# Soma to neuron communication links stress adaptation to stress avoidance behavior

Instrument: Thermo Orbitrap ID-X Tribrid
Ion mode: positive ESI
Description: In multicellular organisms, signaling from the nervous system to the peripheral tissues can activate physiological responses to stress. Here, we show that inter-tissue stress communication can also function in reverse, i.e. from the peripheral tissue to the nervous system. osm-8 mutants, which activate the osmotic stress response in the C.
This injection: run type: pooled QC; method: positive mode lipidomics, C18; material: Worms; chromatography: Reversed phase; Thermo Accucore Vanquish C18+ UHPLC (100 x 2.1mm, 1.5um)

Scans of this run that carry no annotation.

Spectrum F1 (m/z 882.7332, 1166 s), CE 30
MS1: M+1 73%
440.813 <0.729>
491.027 <0.621>
741.678 <1.000>

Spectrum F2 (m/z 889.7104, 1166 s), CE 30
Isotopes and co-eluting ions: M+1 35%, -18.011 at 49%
93.070 <0.431>
95.085 <0.553>
109.101 <0.603>
119.086 <0.425>
121.102 <0.458>
123.116 <0.323>
133.101 <0.294>
184.073 <0.491>
271.800 <0.278>
271.840 <0.280>
373.194 <0.312>
575.505 <0.808>
587.502 <1.000>

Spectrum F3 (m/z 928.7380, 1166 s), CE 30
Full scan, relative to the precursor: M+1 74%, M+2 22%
153.812 <0.772>
287.235 <0.906>
318.964 <0.953>
590.522 <1.000>

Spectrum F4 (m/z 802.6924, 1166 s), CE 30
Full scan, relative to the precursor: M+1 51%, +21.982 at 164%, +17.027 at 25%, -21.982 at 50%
184.074 <1.000>
206.956 <0.594>
215.895 <0.596>
229.980 <0.604>
242.803 <0.615>
334.863 <0.601>
336.743 <0.718>

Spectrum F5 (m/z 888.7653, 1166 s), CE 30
93.070 <0.642>
95.085 <0.902>
97.102 <0.371>
105.070 <0.583>
107.086 <0.478>
109.101 <0.571>
117.070 <0.781>
119.085 <0.469>
121.102 <1.000>
123.117 <0.444>
131.086 <0.804>
133.102 <0.662>
135.117 <0.799>
145.102 <0.530>
159.116 <0.443>
173.133 <0.477>
175.148 <0.353>
184.074 <0.721>
185.132 <0.368>
201.166 <0.505>
283.227 <0.500>
336.739 <0.324>
569.456 <0.795>
591.497 <0.397>
826.049 <0.350>

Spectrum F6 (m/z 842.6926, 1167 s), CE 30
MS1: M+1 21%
109.101 <0.437>
184.073 <0.443>
197.082 <1.000>
592.518 <0.358>
703.664 <0.428>

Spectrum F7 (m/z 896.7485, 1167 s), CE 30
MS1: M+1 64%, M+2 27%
102.127 <1.000>
129.855 <0.042>
609.098 <0.051>
623.126 <0.049>
628.505 <0.059>
896.737 <0.453>

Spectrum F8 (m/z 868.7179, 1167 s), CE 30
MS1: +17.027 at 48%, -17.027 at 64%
133.077 <0.727>
504.545 <0.573>
589.467 <0.547>
633.145 <0.607>
868.709 <1.000>

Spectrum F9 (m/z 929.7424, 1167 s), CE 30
171.991 <0.813>
314.920 <0.828>
379.831 <0.809>
392.869 <0.946>
531.938 <1.000>

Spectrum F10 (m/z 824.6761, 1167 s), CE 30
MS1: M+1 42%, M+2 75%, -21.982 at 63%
93.070 <0.647>
95.085 <0.985>
97.065 <0.538>
121.101 <0.659>
135.117 <0.608>
184.073 <1.000>
505.428 <0.917>
539.412 <0.660>

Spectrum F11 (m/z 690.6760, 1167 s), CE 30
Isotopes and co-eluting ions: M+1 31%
96.092 <0.979>
102.475 <0.981>
642.991 <1.000>

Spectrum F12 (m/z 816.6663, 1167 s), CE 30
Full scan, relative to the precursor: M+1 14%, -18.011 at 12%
88.111 <0.228>
95.086 <0.247>
109.100 <0.294>
122.104 <0.219>
150.134 <0.268>
184.074 <0.304>
197.081 <1.000>
198.062 <0.292>
198.084 <0.683>
199.086 <0.510>

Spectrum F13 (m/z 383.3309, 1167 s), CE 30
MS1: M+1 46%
88.112 <0.198>
186.158 <0.153>
226.906 <0.154>
255.886 <0.150>
383.328 <1.000>

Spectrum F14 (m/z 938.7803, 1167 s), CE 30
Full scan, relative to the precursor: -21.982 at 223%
118.761 <0.547>
181.538 <0.636>
184.073 <1.000>
192.327 <0.566>
601.522 <0.696>

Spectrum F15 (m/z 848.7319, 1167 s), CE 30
95.086 <1.000>
307.325 <0.682>
347.307 <0.688>
540.265 <0.656>
563.472 <0.742>
568.466 <0.638>
589.525 <0.734>
718.604 <0.890>

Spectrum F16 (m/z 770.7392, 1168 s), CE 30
88.112 <1.000>
134.625 <0.408>
252.645 <0.334>

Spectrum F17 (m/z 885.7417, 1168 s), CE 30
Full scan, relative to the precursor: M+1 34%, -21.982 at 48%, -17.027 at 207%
120.104 <0.752>
135.157 <0.863>
184.074 <1.000>
248.146 <0.898>
300.200 <0.802>
325.129 <0.754>
405.967 <0.854>
427.763 <0.826>

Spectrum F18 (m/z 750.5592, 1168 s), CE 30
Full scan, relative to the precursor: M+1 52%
88.112 <1.000>
283.160 <0.026>
492.409 <0.032>
506.424 <0.062>
539.883 <0.032>

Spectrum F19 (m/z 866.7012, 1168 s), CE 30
190.977 <0.645>
368.346 <1.000>
510.423 <0.780>
684.424 <0.714>
760.448 <0.719>

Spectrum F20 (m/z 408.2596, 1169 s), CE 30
88.112 <1.000>
99.044 <0.539>
126.960 <0.480>
182.833 <0.521>

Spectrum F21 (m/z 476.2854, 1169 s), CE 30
88.112 <1.000>
102.128 <0.272>
139.863 <0.198>
152.823 <0.183>
215.246 <0.216>
344.038 <0.210>

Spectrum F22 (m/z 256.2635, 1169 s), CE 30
70.956 <0.109>
87.041 <0.103>
194.008 <0.116>
214.202 <0.114>
256.264 <1.000>

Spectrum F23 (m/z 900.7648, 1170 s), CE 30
95.085 <0.914>
105.070 <0.356>
107.086 <0.357>
117.070 <0.521>
119.086 <0.630>
121.101 <0.568>
131.086 <0.812>
135.116 <0.350>
145.101 <0.755>
161.975 <0.297>
173.133 <1.000>
184.073 <0.974>
185.133 <0.444>
277.214 <0.440>
297.243 <0.688>
325.273 <0.714>
426.322 <0.327>
581.452 <0.708>
609.489 <0.447>
812.012 <0.287>
818.612 <0.443>

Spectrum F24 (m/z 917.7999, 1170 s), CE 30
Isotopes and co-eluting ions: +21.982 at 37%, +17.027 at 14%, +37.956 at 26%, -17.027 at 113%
241.571 <1.000>

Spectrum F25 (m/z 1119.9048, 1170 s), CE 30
135.056 <0.289>
304.909 <0.310>
310.311 <0.515>
341.305 <0.575>
625.520 <1.000>
717.450 <0.322>

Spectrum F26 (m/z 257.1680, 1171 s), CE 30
62.083 <0.121>
84.884 <0.123>
89.091 <0.120>
257.168 <1.000>

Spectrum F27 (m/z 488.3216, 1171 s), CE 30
67.912 <0.180>
88.112 <1.000>
102.127 <0.346>
401.258 <0.157>

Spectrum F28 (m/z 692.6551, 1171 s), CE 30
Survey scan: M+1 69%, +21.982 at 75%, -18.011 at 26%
88.112 <1.000>
124.829 <0.827>
178.983 <0.732>
288.962 <0.811>
310.308 <0.774>
398.114 <0.964>

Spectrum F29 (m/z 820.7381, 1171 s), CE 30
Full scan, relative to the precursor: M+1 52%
102.128 <0.803>
165.849 <0.508>
184.073 <1.000>
708.111 <0.551>

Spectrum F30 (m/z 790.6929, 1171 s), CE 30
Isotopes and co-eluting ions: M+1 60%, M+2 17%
133.086 <0.515>
184.074 <1.000>
219.809 <0.289>
309.008 <0.363>
441.533 <0.345>
